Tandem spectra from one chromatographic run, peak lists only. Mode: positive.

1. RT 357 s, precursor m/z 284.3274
173.0301 -- 23
189.1287 -- 22
198.1294 -- 22
202.9040 -- 27
207.1189 -- 23
211.1458 -- 23
214.9341 -- 26
252.9004 -- 23
282.2306 -- 20
284.3281 -- 100

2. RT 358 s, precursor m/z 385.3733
133.0629 -- 19
146.0578 -- 18
187.8662 -- 16
240.1557 -- 20
247.0284 -- 17
257.0352 -- 17
306.8578 -- 20
324.3266 -- 100
325.3132 -- 20
326.8701 -- 19

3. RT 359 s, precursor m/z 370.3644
100.1118 -- 28
142.0612 -- 5
142.1578 -- 100
143.1591 -- 16
177.0584 -- 7
202.1778 -- 29
239.9228 -- 5
269.2686 -- 5
324.3288 -- 11
370.3655 -- 28

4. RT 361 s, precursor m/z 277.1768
116.0632 -- 32
159.1125 -- 48
177.0884 -- 45
179.1051 -- 45
201.1268 -- 25
217.1537 -- 26
218.1592 -- 30
235.1687 -- 100
236.1702 -- 31
236.1777 -- 45

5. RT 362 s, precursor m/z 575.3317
149.0196 -- 96
191.0334 -- 59
282.0503 -- 48
283.2248 -- 48
285.9648 -- 59
299.1560 -- 100
300.1652 -- 86
317.1768 -- 48
358.9162 -- 51
486.1505 -- 50

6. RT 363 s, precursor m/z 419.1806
132.9872 -- 39
138.0872 -- 41
210.0309 -- 34
253.1253 -- 40
277.9104 -- 37
285.1027 -- 55
295.0802 -- 38
296.1685 -- 35
375.0863 -- 34
419.1779 -- 100

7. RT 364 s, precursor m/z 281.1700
106.0600 -- 96
117.0537 -- 100
132.0843 -- 81
161.9348 -- 87
184.1071 -- 90
194.0936 -- 92
201.0343 -- 85
203.1395 -- 94
211.1314 -- 81
279.2459 -- 75

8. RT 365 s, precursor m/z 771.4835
220.1774 -- 7
321.1736 -- 8
457.4296 -- 8
464.1160 -- 12
465.8929 -- 7
537.4583 -- 7
645.3704 -- 8
685.2674 -- 7
746.0347 -- 7
771.4855 -- 100

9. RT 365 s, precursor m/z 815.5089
239.8364 -- 8
243.1156 -- 9
281.1750 -- 10
525.7377 -- 9
583.7747 -- 8
640.6613 -- 12
671.1426 -- 8
729.3860 -- 8
731.5737 -- 10
815.5095 -- 100

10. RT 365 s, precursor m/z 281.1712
95.0835 -- 26
115.9645 -- 26
149.0243 -- 100
183.0845 -- 25
196.1091 -- 27
211.1372 -- 25
219.0742 -- 26
241.1637 -- 26
252.1572 -- 26
275.0509 -- 30

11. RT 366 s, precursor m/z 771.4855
215.0878 -- 7
219.1714 -- 12
279.2159 -- 6
289.2219 -- 6
432.2772 -- 7
555.1593 -- 7
558.3718 -- 6
591.6349 -- 8
609.3642 -- 6
771.4821 -- 100

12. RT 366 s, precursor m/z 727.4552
111.0387 -- 7
243.1199 -- 8
358.8783 -- 7
534.0306 -- 9
581.5021 -- 7
641.3513 -- 17
642.3677 -- 7
666.8129 -- 9
692.7017 -- 8
727.4581 -- 100

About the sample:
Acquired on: maXis
Preparation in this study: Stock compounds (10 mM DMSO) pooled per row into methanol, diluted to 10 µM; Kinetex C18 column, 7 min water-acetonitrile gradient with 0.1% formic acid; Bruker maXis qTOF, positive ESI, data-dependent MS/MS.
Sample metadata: extract: methanol; dose: 10 µM; run type: standard
Study: NIH Pharmacologically Active Library
Accession: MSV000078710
